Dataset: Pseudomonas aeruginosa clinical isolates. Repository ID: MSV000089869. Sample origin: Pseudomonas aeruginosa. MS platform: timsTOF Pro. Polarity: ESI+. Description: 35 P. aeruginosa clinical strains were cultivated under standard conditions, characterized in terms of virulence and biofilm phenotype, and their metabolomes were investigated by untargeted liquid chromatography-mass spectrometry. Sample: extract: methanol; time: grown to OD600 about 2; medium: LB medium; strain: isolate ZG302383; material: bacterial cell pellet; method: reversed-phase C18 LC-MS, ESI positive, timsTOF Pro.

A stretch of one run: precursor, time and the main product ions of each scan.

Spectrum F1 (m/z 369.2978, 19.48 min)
mzs = [73.0471, 80.9467, 109.1013, 142.9386, 149.0176, 181.0878, 193.0575, 301.1051, 369.2986];
intensities = [12, 10, 16, 10, 10, 5, 9, 6, 100];

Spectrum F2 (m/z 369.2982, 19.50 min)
mzs = [96.9222, 96.9935, 124.0883, 134.0937, 138.0660, 167.1424, 171.1025, 181.0888, 216.9224, 218.1561, 277.1481, 369.2981];
intensities = [16, 18, 10, 5, 13, 15, 12, 6, 7, 7, 14, 100];

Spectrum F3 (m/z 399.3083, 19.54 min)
mzs = [57.0724, 81.0184, 85.1046, 94.0262, 101.0699, 118.0843, 167.0645, 184.0699, 236.1287, 357.1464, 359.7098, 399.3071];
intensities = [8, 10, 11, 6, 12, 8, 4, 6, 5, 3, 6, 100];

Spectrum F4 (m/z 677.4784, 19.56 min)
mzs = [81.0172, 124.9348, 124.9994, 142.9366, 171.0634, 191.0316, 195.8383, 198.0874, 198.9734, 216.9223, 261.1476, 313.1281, 347.2576, 450.7883, 538.4485, 555.2700, 675.4250, 677.4772];
intensities = [6, 6, 5, 4, 4, 4, 4, 4, 7, 4, 6, 5, 7, 7, 6, 10, 7, 100];

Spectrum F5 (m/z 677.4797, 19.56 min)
mzs = [81.0707, 90.9800, 98.0365, 121.0128, 133.0662, 184.0826, 186.1271, 200.9524, 226.9554, 272.2353, 299.1544, 310.2484, 388.9064, 416.3269, 490.2681, 575.2440, 675.3607, 677.4775];
intensities = [8, 4, 7, 6, 5, 6, 5, 4, 6, 5, 5, 5, 4, 4, 4, 4, 5, 100];

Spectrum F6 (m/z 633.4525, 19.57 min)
mzs = [90.9762, 96.9209, 132.0109, 159.9153, 165.1160, 175.0380, 226.9521, 261.1602, 292.9268, 450.2097, 499.1365, 542.1745, 554.3708, 633.4526];
intensities = [22, 6, 3, 2, 3, 6, 61, 6, 4, 4, 5, 6, 5, 100];

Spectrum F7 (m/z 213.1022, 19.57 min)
mzs = [93.0551, 103.0519, 115.0551, 142.0664, 144.0803, 155.0605, 169.0779, 170.0816, 171.0875, 198.0796, 199.0706, 213.1005];
intensities = [5, 8, 8, 8, 10, 14, 44, 32, 4, 29, 8, 100];

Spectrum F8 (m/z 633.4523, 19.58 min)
mzs = [90.9766, 109.0994, 112.0746, 156.0733, 158.9673, 170.0916, 175.0817, 178.1142, 216.9247, 226.9512, 236.0285, 292.9298, 301.0686, 306.2027, 392.8250, 549.5193, 631.5980, 633.4522];
intensities = [14, 2, 3, 3, 4, 3, 2, 4, 4, 29, 3, 3, 3, 2, 2, 2, 2, 100];

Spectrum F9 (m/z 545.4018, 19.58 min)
mzs = [80.9452, 86.0949, 89.0579, 126.0615, 176.0350, 213.0082, 249.1593, 274.9262, 322.2444, 371.2495, 446.3702, 543.4052, 543.4709, 543.5664, 545.4008];
intensities = [5, 4, 5, 5, 3, 4, 4, 3, 5, 3, 3, 5, 5, 3, 100];

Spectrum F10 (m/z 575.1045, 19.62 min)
mzs = [59.0515, 71.0846, 90.9789, 183.1650, 184.9832, 188.9039, 222.9087, 247.0952, 268.0013, 296.1596, 304.9899, 326.2016, 346.2024, 445.3643, 450.4126, 456.8221, 573.2300, 575.1087];
intensities = [100, 75, 92, 58, 52, 60, 50, 54, 73, 52, 60, 65, 73, 52, 60, 94, 54, 58];

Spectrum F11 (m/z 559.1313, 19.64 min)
mzs = [73.0458, 82.9458, 90.9767, 138.1382, 142.9497, 198.1270, 209.0364, 222.9061, 268.9964, 269.0105, 270.8853, 292.9292, 301.0584, 308.9061, 358.0635, 375.0928, 557.2682, 559.1312];
intensities = [1, 1, 2, 1, 1, 1, 1, 1, 1, 1, 1, 1, 1, 1, 1, 1, 1, 100];

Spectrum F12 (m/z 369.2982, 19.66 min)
mzs = [73.0460, 80.9465, 90.9762, 91.0611, 96.9952, 132.9884, 133.0138, 147.0617, 169.1600, 176.0642, 181.0894, 240.9490, 281.0508, 285.0055, 339.0375, 354.2054, 355.0695, 369.2971];
intensities = [17, 4, 3, 5, 13, 4, 7, 4, 3, 3, 3, 4, 2, 4, 2, 3, 4, 100];

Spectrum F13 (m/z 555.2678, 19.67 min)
mzs = [73.0466, 90.9748, 124.9372, 178.9679, 198.9749, 207.0318, 209.0287, 223.0633, 224.9405, 225.0414, 226.9502, 265.0212, 281.0512, 355.0718, 356.0717, 463.2191, 464.2228, 555.2676];
intensities = [31, 9, 27, 9, 55, 47, 9, 18, 15, 19, 14, 9, 9, 24, 8, 45, 16, 100];

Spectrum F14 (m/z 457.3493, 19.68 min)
mzs = [96.9222, 139.1121, 142.9403, 174.1273, 178.1348, 184.9845, 201.9849, 226.9521, 252.9710, 322.9718, 369.1298, 386.2006, 455.3455, 457.3494];
intensities = [10, 9, 9, 5, 13, 7, 7, 9, 10, 4, 6, 7, 6, 100];

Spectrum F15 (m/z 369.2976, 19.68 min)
mzs = [60.0819, 73.0459, 73.0988, 101.0726, 107.9661, 108.9526, 157.0904, 164.9216, 166.0628, 169.1253, 181.0855, 215.1436, 232.0939, 269.1518, 293.2155, 369.2982];
intensities = [8, 40, 3, 13, 5, 8, 9, 5, 7, 5, 12, 8, 5, 5, 6, 100];

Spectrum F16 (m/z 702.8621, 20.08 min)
mzs = [67.0566, 90.9769, 156.9558, 158.9640, 194.1156, 208.8910, 226.9520, 227.9509, 274.1580, 292.9245, 294.9408, 325.2318, 362.9270, 368.8954, 375.3179, 388.8965, 562.4882, 564.4956];
intensities = [10, 50, 6, 22, 14, 6, 100, 7, 10, 8, 8, 7, 8, 7, 7, 8, 6, 8];

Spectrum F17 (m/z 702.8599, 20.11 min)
mzs = [79.0555, 85.0999, 90.9757, 95.0842, 113.1015, 155.1059, 156.9554, 158.9663, 207.0317, 221.1145, 226.9520, 280.9121, 292.9300, 294.9344, 406.3405, 545.3358, 561.4879, 624.8419];
intensities = [7, 8, 36, 8, 7, 12, 14, 12, 7, 7, 100, 7, 11, 9, 7, 7, 17, 8];

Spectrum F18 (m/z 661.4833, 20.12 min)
mzs = [117.0932, 128.9546, 133.0878, 142.9400, 144.9282, 184.9808, 185.8892, 197.1508, 294.9444, 327.2242, 330.2052, 338.1945, 419.2350, 426.7932, 448.3158, 549.5191, 626.4067, 661.4852];
intensities = [10, 10, 9, 12, 9, 10, 8, 6, 8, 9, 8, 10, 8, 6, 6, 10, 12, 100];

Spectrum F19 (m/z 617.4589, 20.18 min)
mzs = [83.0836, 90.9747, 142.9029, 147.1166, 175.1298, 177.1175, 189.1500, 225.0687, 226.9526, 239.9837, 244.8889, 288.1263, 309.8470, 328.2307, 366.9023, 561.3337, 561.4094, 617.4581];
intensities = [8, 6, 8, 6, 5, 7, 6, 7, 8, 8, 6, 6, 6, 6, 8, 8, 6, 100];

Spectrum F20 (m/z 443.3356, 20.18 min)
mzs = [107.9658, 115.0552, 133.0642, 133.1006, 139.1472, 181.0248, 253.1510, 327.1161, 441.3682, 443.3361];
intensities = [8, 9, 6, 11, 9, 5, 11, 12, 5, 100];

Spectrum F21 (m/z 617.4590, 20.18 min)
mzs = [81.0284, 89.0595, 90.9777, 108.0463, 135.0060, 158.9644, 172.0739, 182.0971, 186.9812, 202.9927, 226.1046, 226.9515, 235.1333, 259.1449, 366.8996, 454.9277, 465.2235, 617.4587];
intensities = [9, 9, 15, 11, 13, 9, 9, 7, 8, 8, 7, 15, 9, 10, 6, 7, 9, 100];

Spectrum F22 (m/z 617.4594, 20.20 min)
mzs = [90.9773, 140.9578, 156.0788, 158.9662, 189.0973, 200.8649, 225.1506, 259.1118, 266.8745, 287.1243, 301.2080, 362.9271, 368.2338, 400.8683, 469.3564, 519.3255, 615.5763, 617.4551];
intensities = [23, 4, 5, 5, 8, 7, 5, 5, 8, 6, 6, 6, 7, 6, 7, 7, 6, 100];

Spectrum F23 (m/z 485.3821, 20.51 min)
mzs = [80.9481, 101.0699, 134.0952, 138.0518, 150.9314, 156.9567, 158.0964, 165.1107, 282.9044, 318.2397, 398.3798, 452.4274, 483.5840, 485.3821];
intensities = [1, 3, 3, 3, 1, 4, 3, 4, 3, 2, 2, 1, 1, 100];

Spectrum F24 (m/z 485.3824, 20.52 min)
mzs = [80.9473, 81.0170, 90.9776, 101.0731, 102.0728, 155.0212, 156.9547, 177.1117, 194.1152, 214.9234, 219.0758, 224.9428, 276.0815, 306.2175, 313.2741, 345.2431, 483.4007, 485.3813];
intensities = [6, 2, 2, 2, 2, 2, 8, 2, 2, 2, 2, 3, 2, 2, 2, 2, 2, 100];

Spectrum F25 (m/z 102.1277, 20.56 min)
mzs = [58.0642, 59.0599, 72.0808, 74.0954, 102.1300];
intensities = [12, 52, 16, 22, 100];

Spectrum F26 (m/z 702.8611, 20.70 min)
mzs = [81.0698, 90.9756, 130.1252, 135.0045, 156.9544, 158.9650, 162.9389, 185.8880, 219.1178, 224.9415, 226.9202, 226.9521, 287.1458, 292.9411, 294.9353, 298.0287, 430.9146, 563.4683];
intensities = [9, 67, 5, 5, 13, 12, 7, 4, 6, 11, 6, 100, 4, 4, 6, 4, 10, 6];

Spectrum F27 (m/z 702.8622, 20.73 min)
mzs = [90.9762, 92.9812, 145.9310, 156.9538, 158.9651, 194.1133, 210.0769, 226.9506, 292.9316, 294.9375, 362.9293, 416.3197, 428.8941, 561.4864, 562.4910, 633.1557, 700.4637, 700.6678];
intensities = [61, 9, 5, 15, 14, 7, 6, 100, 8, 9, 12, 6, 6, 11, 9, 5, 6, 8];

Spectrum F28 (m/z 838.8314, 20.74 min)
mzs = [57.0689, 85.0281, 90.9770, 156.9536, 158.9648, 204.0296, 224.9405, 226.9523, 292.9286, 294.9436, 360.9140, 362.9256, 370.8790, 430.9133, 570.4261, 598.8486, 762.5051, 804.4736];
intensities = [10, 7, 100, 35, 9, 8, 10, 56, 27, 8, 10, 52, 7, 29, 7, 8, 7, 10];

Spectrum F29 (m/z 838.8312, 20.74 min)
mzs = [90.9768, 96.9218, 120.9697, 135.0021, 135.1187, 156.9538, 158.9665, 224.9422, 226.9522, 232.8989, 292.9312, 294.9327, 362.9244, 430.9134, 496.8977, 498.9032, 566.3761, 805.6612];
intensities = [100, 7, 7, 7, 7, 9, 13, 7, 64, 8, 9, 11, 8, 27, 12, 7, 7, 7];

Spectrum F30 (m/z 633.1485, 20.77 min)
mzs = [57.0688, 81.0169, 90.9769, 91.9801, 157.9559, 158.9646, 207.0340, 209.0294, 210.0306, 224.9406, 225.0580, 226.9515, 227.9537, 292.9283, 357.0706, 358.0652, 362.9256, 633.1484];
intensities = [1, 1, 5, 1, 1, 7, 1, 1, 2, 2, 1, 30, 1, 5, 1, 1, 1, 100];

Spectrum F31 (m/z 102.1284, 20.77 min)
mzs = [58.0643, 59.0597, 60.0561, 74.0962, 102.1275];
intensities = [34, 47, 7, 52, 100];

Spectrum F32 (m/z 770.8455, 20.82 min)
mzs = [90.9783, 114.8939, 135.1205, 158.9643, 164.9848, 165.1105, 165.9866, 179.0009, 195.0031, 226.9523, 362.9279, 430.9142, 431.9175, 498.8991, 545.3687, 566.8994, 599.5035, 635.1398];
intensities = [63, 9, 10, 100, 17, 10, 12, 65, 76, 98, 21, 52, 17, 20, 10, 13, 10, 13];

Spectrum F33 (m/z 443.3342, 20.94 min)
mzs = [72.0791, 112.8974, 156.9545, 158.9647, 164.9196, 172.9294, 207.1018, 441.3615, 443.3341];
intensities = [5, 6, 12, 4, 6, 12, 4, 3, 100];

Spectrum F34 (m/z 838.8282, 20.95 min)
mzs = [90.9767, 156.9520, 158.9630, 164.9223, 184.9896, 224.8734, 224.9419, 226.9513, 232.0867, 292.9287, 294.9449, 360.9131, 361.9214, 362.9262, 428.8257, 430.9128, 553.3136, 568.7590];
intensities = [75, 32, 30, 17, 9, 11, 12, 100, 9, 15, 10, 9, 11, 21, 9, 30, 10, 12];

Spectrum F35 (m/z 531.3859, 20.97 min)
mzs = [57.0694, 90.9750, 95.0839, 122.9254, 176.9950, 191.9818, 195.0075, 222.1274, 226.9493, 227.9556, 245.9444, 282.1300, 360.3188, 399.1774, 486.2993, 529.4053, 529.4612, 531.3861];
intensities = [11, 12, 11, 9, 9, 11, 10, 8, 10, 10, 7, 7, 9, 7, 7, 10, 12, 100];

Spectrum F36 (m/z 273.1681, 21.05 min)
mzs = [80.9465, 130.0684, 131.0676, 136.1196, 158.0585, 159.0689, 161.0721, 169.0891, 172.0760, 173.0803, 175.0642, 186.0778, 273.1666];
intensities = [8, 12, 11, 11, 8, 22, 9, 6, 50, 7, 6, 4, 100];

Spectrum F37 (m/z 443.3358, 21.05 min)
mzs = [69.0681, 80.9508, 81.0738, 174.1329, 184.9874, 188.1428, 318.2240, 387.2475, 403.2145, 441.3560, 443.3336];
intensities = [7, 9, 11, 8, 5, 5, 4, 9, 3, 9, 100];

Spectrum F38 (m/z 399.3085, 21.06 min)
mzs = [70.0278, 81.0174, 90.9769, 101.0714, 103.0109, 135.0042, 158.9629, 165.1127, 174.1248, 185.1173, 186.1274, 192.0987, 194.1065, 208.1349, 309.1667, 355.2183, 384.2199, 399.3061];
intensities = [6, 13, 19, 5, 5, 6, 5, 4, 5, 5, 4, 6, 5, 4, 6, 9, 8, 100];

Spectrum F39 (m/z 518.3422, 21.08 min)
mzs = [81.0690, 118.0651, 144.9281, 145.0837, 158.1910, 162.0901, 174.0896, 177.0404, 186.0886, 219.0246, 244.1013, 244.9375, 251.1968, 254.9670, 335.1254, 471.3204, 516.4500, 518.3416];
intensities = [3, 3, 5, 4, 4, 6, 4, 6, 3, 4, 3, 2, 5, 4, 2, 3, 7, 100];

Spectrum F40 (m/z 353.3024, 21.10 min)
mzs = [61.0100, 80.9476, 81.0179, 82.9448, 85.0459, 90.9770, 94.0271, 99.0627, 101.0419, 109.0523, 113.0796, 150.0896, 158.9658, 165.1116, 194.1157, 195.1173, 216.9221, 353.3022];
intensities = [26, 30, 100, 10, 6, 23, 13, 7, 10, 5, 10, 11, 10, 22, 50, 9, 5, 77];

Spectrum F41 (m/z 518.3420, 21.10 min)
mzs = [55.0554, 67.0142, 73.0275, 80.9477, 90.9809, 174.1104, 186.9794, 189.0999, 190.1099, 217.1230, 320.9608, 346.1907, 352.3026, 363.2887, 383.2131, 516.4443, 516.4867, 518.3421];
intensities = [6, 6, 5, 5, 10, 6, 5, 5, 5, 6, 5, 10, 6, 8, 7, 5, 5, 100];

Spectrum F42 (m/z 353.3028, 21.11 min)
mzs = [61.0099, 80.9480, 81.0180, 82.9440, 90.9767, 94.0294, 95.0337, 101.0419, 108.0423, 109.0474, 113.0777, 131.0883, 150.0868, 158.9646, 165.1127, 194.1153, 195.1175, 353.3030];
intensities = [11, 17, 100, 7, 22, 11, 8, 9, 7, 7, 7, 7, 9, 8, 17, 48, 5, 99];

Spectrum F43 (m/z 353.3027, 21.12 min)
mzs = [61.0094, 75.0257, 80.9476, 81.0182, 90.9770, 94.0260, 101.0416, 108.0424, 109.0506, 122.0567, 136.0735, 150.0898, 158.9622, 165.1142, 194.1160, 195.1170, 210.1111, 353.3028];
intensities = [23, 4, 19, 89, 28, 13, 8, 10, 4, 6, 10, 16, 6, 13, 50, 4, 12, 100];

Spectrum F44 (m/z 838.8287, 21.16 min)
mzs = [64.9763, 90.9760, 128.9539, 156.9548, 158.9495, 164.9229, 170.9652, 198.9749, 224.9450, 225.8170, 226.9522, 292.9262, 350.8919, 362.9274, 428.9039, 430.9178, 498.9431, 499.8603];
intensities = [7, 100, 9, 12, 14, 7, 7, 8, 8, 7, 67, 17, 10, 38, 17, 11, 8, 9];

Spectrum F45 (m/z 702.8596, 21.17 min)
mzs = [74.0447, 90.9766, 120.9694, 140.9580, 156.9519, 158.9637, 165.1121, 200.9546, 216.9267, 226.9514, 227.9576, 238.9596, 266.1884, 292.9287, 362.9249, 365.2207, 498.8966, 563.4982];
intensities = [5, 100, 6, 6, 15, 30, 5, 5, 6, 95, 8, 6, 5, 31, 11, 6, 6, 5];

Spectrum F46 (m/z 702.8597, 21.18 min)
mzs = [90.9764, 120.0779, 135.0041, 156.9556, 158.9634, 162.9408, 175.0405, 176.0653, 221.9707, 224.9412, 226.9519, 266.8694, 292.9289, 362.9239, 428.9025, 451.3072, 509.9531, 564.5052];
intensities = [100, 5, 6, 18, 25, 7, 5, 6, 5, 6, 93, 6, 11, 6, 5, 5, 5, 5];

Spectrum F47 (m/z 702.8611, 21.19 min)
mzs = [84.0872, 87.0435, 89.0588, 90.9766, 134.0969, 156.9577, 158.9623, 186.9105, 199.0819, 224.9432, 226.9520, 292.9296, 294.9364, 362.9322, 561.4799, 661.9543, 686.8551, 700.6610];
intensities = [6, 8, 7, 51, 4, 7, 6, 5, 4, 10, 100, 11, 8, 5, 4, 4, 4, 6];

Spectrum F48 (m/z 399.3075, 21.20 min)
mzs = [59.0581, 77.0373, 81.0171, 82.9438, 101.0307, 101.0715, 136.0719, 164.1052, 170.0998, 174.9657, 197.0164, 206.8915, 210.1098, 261.1295, 368.1829, 372.6920, 381.3794, 399.3082];
intensities = [4, 12, 21, 6, 5, 11, 6, 7, 8, 6, 7, 5, 13, 6, 8, 6, 7, 100];

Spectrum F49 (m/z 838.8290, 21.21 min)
mzs = [90.9773, 91.9812, 156.9526, 158.9656, 162.0512, 214.0596, 226.9516, 226.9727, 227.9578, 265.9655, 292.9286, 294.9374, 331.2187, 362.9225, 362.9455, 385.1422, 428.9022, 430.9128];
intensities = [86, 12, 19, 18, 13, 11, 100, 14, 10, 10, 30, 15, 9, 15, 11, 9, 9, 19];

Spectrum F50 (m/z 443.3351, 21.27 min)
mzs = [72.0805, 90.9800, 134.0954, 164.1171, 170.9756, 172.9258, 174.1293, 175.0349, 185.9982, 189.1021, 226.9602, 229.0907, 374.1662, 383.2155, 429.2029, 441.4210, 443.3358];
intensities = [5, 6, 5, 2, 4, 12, 4, 10, 4, 6, 5, 4, 6, 5, 5, 4, 100];

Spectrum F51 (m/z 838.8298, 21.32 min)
mzs = [57.0333, 90.9763, 145.9579, 158.9633, 198.9754, 224.9452, 226.9500, 244.8831, 292.9284, 294.9376, 326.8262, 362.9261, 428.8987, 430.9127, 469.3129, 498.8988, 582.8151, 836.4910];
intensities = [8, 100, 8, 18, 8, 9, 89, 7, 13, 18, 10, 33, 12, 14, 8, 7, 8, 8];

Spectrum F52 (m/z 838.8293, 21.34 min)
mzs = [90.9766, 120.9640, 156.9546, 158.9641, 164.9211, 184.8909, 226.9509, 292.9285, 294.9400, 298.0337, 362.9284, 364.9270, 430.9105, 430.9174, 453.2304, 508.4186, 566.8973, 775.4653];
intensities = [99, 8, 33, 32, 10, 8, 100, 20, 16, 13, 26, 8, 13, 16, 9, 8, 8, 8];

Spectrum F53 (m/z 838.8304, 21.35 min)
mzs = [81.0182, 90.9768, 106.9503, 142.9392, 156.9548, 158.9639, 164.9191, 174.1274, 226.9520, 232.8964, 242.9247, 292.9264, 294.9408, 362.9261, 388.8137, 430.9150, 828.7136, 833.8289];
intensities = [7, 100, 10, 6, 40, 20, 10, 8, 88, 11, 8, 17, 11, 27, 7, 13, 11, 8];

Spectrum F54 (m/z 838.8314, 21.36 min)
mzs = [90.9771, 142.9409, 156.9547, 158.9650, 162.0537, 226.9507, 230.9295, 292.9259, 294.9398, 360.9155, 362.9261, 416.8635, 430.9146, 432.9179, 478.8501, 566.2018, 804.9000, 836.8487];
intensities = [100, 12, 56, 30, 9, 61, 8, 11, 9, 10, 19, 8, 19, 9, 8, 8, 8, 9];

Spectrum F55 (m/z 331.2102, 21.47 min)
mzs = [67.0532, 84.0795, 98.9836, 121.0124, 158.0947, 159.0930, 159.1170, 170.0954, 171.1048, 184.9869, 196.1095, 258.1255, 260.1303, 299.1544, 301.1698, 315.1853, 316.1938, 331.2099];
intensities = [11, 7, 21, 9, 31, 9, 10, 14, 12, 7, 10, 6, 6, 7, 7, 12, 11, 100];

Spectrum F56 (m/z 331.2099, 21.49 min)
mzs = [96.0800, 109.1007, 158.0978, 171.1045, 172.1068, 174.1308, 187.0344, 188.0692, 190.1572, 208.1126, 231.1044, 265.1786, 275.1548, 300.1591, 301.1700, 315.1832, 317.1777, 331.2108];
intensities = [11, 10, 7, 12, 10, 7, 11, 7, 6, 6, 6, 8, 11, 12, 8, 10, 7, 100];

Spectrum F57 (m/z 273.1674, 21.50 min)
mzs = [93.0580, 116.0476, 119.0365, 130.0639, 147.0050, 158.0627, 158.0963, 159.0686, 166.0666, 171.1041, 172.0754, 173.0777, 175.0614, 180.0828, 273.1677];
intensities = [9, 7, 12, 39, 10, 7, 5, 49, 8, 10, 51, 19, 23, 11, 100];

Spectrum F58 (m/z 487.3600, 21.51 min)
mzs = [70.0656, 80.9478, 81.0173, 90.9760, 98.0722, 101.0741, 156.9547, 158.9628, 165.1128, 194.1142, 196.1113, 216.9233, 224.9411, 226.9521, 236.1565, 247.0531, 247.0981, 487.3611];
intensities = [6, 20, 5, 12, 6, 6, 13, 10, 6, 7, 5, 27, 11, 18, 5, 6, 5, 100];

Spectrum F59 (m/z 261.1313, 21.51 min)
mzs = [86.0615, 130.0680, 145.9075, 146.0589, 147.0658, 161.0473, 175.0647, 218.1882, 220.0863, 261.1306];
intensities = [18, 7, 6, 42, 29, 14, 9, 9, 15, 100];

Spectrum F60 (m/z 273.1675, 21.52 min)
mzs = [90.9768, 97.0994, 112.0856, 128.0629, 131.0717, 143.0732, 145.0508, 147.0031, 158.0602, 159.0679, 160.0765, 172.0773, 186.0800, 188.0977, 196.1099, 273.1693];
intensities = [18, 10, 11, 12, 19, 14, 10, 14, 11, 100, 11, 45, 5, 7, 11, 70];

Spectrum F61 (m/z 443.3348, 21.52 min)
mzs = [69.0473, 80.9483, 142.9368, 170.9736, 172.9302, 178.1249, 238.9284, 241.0047, 241.0221, 246.1307, 257.2112, 304.2029, 311.2584, 384.2192, 443.3349];
intensities = [7, 8, 4, 8, 14, 9, 3, 6, 6, 8, 9, 3, 4, 5, 100];

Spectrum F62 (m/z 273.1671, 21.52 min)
mzs = [80.9498, 93.0599, 102.0698, 130.0658, 133.0560, 146.0602, 159.0694, 160.0725, 169.0764, 172.0756, 172.0876, 173.0798, 191.1794, 217.0460, 273.1693];
intensities = [9, 21, 8, 24, 8, 11, 41, 13, 8, 37, 11, 12, 7, 7, 100];

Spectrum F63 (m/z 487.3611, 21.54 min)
mzs = [78.0372, 80.9470, 81.0200, 82.9442, 90.9770, 156.9541, 158.9643, 165.1143, 193.1034, 194.1170, 210.1156, 216.9255, 218.1865, 224.9409, 358.2495, 413.7366, 485.3812, 487.3626];
intensities = [12, 38, 9, 8, 23, 15, 28, 10, 8, 18, 7, 22, 8, 19, 8, 10, 8, 100];

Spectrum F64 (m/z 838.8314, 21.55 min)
mzs = [90.9769, 91.0761, 156.9550, 158.9630, 184.8872, 184.9845, 226.9514, 227.9529, 228.9552, 282.8984, 292.9284, 298.8762, 362.9287, 363.0051, 363.9315, 378.8810, 428.9056, 430.9145];
intensities = [100, 6, 34, 25, 6, 6, 59, 7, 7, 6, 13, 6, 23, 14, 10, 9, 6, 27];

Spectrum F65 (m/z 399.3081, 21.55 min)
mzs = [60.0625, 72.0823, 80.9480, 94.0246, 122.0593, 175.1103, 184.9844, 194.1153, 218.1028, 226.9489, 265.1021, 286.1763, 354.2060, 399.3080];
intensities = [10, 5, 7, 10, 8, 6, 6, 10, 5, 11, 6, 4, 5, 100];

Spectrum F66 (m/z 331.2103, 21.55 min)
mzs = [98.9879, 121.9248, 123.1179, 157.2049, 158.0957, 158.1065, 183.1588, 184.1163, 185.1637, 189.0637, 209.1175, 219.0951, 272.1455, 285.1361, 300.1620, 301.1648, 315.1836, 331.2098];
intensities = [14, 7, 15, 6, 10, 11, 12, 11, 14, 9, 8, 6, 9, 6, 11, 9, 7, 100];

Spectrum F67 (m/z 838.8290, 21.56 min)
mzs = [90.9767, 156.9548, 158.9650, 176.0649, 178.0262, 226.9520, 292.9258, 294.9422, 300.8733, 348.8492, 362.9239, 428.9021, 430.9182, 468.3084, 496.8899, 593.4296, 802.9891, 825.2245];
intensities = [100, 26, 25, 12, 8, 74, 13, 13, 11, 8, 38, 13, 29, 8, 10, 8, 9, 11];

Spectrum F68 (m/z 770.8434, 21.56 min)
mzs = [81.0698, 83.0842, 90.9766, 123.0644, 156.9543, 158.9638, 162.9419, 164.9863, 165.1122, 166.9825, 179.0016, 195.0033, 226.9508, 230.1561, 292.9302, 362.9265, 428.9037, 578.5239];
intensities = [6, 7, 88, 7, 14, 7, 9, 21, 5, 5, 15, 26, 100, 5, 25, 21, 8, 6];

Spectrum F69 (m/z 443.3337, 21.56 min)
mzs = [59.0583, 81.0677, 119.0618, 142.0988, 156.9538, 170.0977, 209.1024, 238.9581, 240.9150, 257.2475, 381.2242, 443.3324];
intensities = [6, 17, 9, 9, 7, 4, 10, 4, 9, 4, 6, 100];

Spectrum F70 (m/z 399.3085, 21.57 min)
mzs = [77.0056, 81.0187, 94.0262, 129.9263, 134.0957, 142.0680, 151.0951, 165.1133, 167.0737, 208.0568, 236.1247, 273.0722, 277.1140, 312.1826, 343.1437, 358.2548, 379.3111, 399.3079];
intensities = [11, 14, 14, 5, 9, 8, 6, 7, 8, 7, 8, 6, 8, 6, 9, 6, 8, 100];

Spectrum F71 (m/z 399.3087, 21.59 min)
mzs = [81.0172, 90.9788, 96.9901, 101.0684, 108.0445, 109.0507, 129.9876, 150.1008, 156.9515, 157.0891, 165.1122, 171.1060, 194.1159, 232.0942, 254.0688, 263.0462, 311.2037, 399.3073];
intensities = [57, 6, 9, 6, 11, 8, 9, 11, 8, 14, 9, 11, 27, 7, 9, 4, 6, 100];

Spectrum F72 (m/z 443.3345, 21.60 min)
mzs = [59.0597, 69.0448, 97.1000, 105.0714, 133.1028, 142.9414, 156.9519, 184.9869, 241.0406, 261.0612, 269.0110, 341.0160, 425.1721, 434.8654, 441.2108, 441.4282, 443.3335];
intensities = [11, 6, 4, 8, 6, 2, 5, 4, 4, 4, 4, 4, 5, 2, 3, 8, 100];

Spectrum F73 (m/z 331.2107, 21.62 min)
mzs = [67.0578, 97.0639, 98.9864, 107.9644, 157.0457, 158.0999, 170.0992, 185.1189, 217.0998, 258.1286, 259.1306, 286.1501, 298.2718, 315.1859, 331.2076];
intensities = [8, 7, 10, 6, 6, 8, 4, 5, 6, 6, 9, 5, 9, 5, 100];

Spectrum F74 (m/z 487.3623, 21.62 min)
mzs = [90.9771, 101.0711, 108.0416, 123.0639, 135.0075, 149.0181, 156.9520, 158.9652, 194.1162, 214.9162, 216.9231, 221.1149, 224.9416, 226.9519, 284.8984, 332.1351, 351.1481, 487.3605];
intensities = [18, 8, 6, 4, 4, 6, 5, 16, 18, 4, 12, 7, 6, 18, 4, 6, 4, 100];
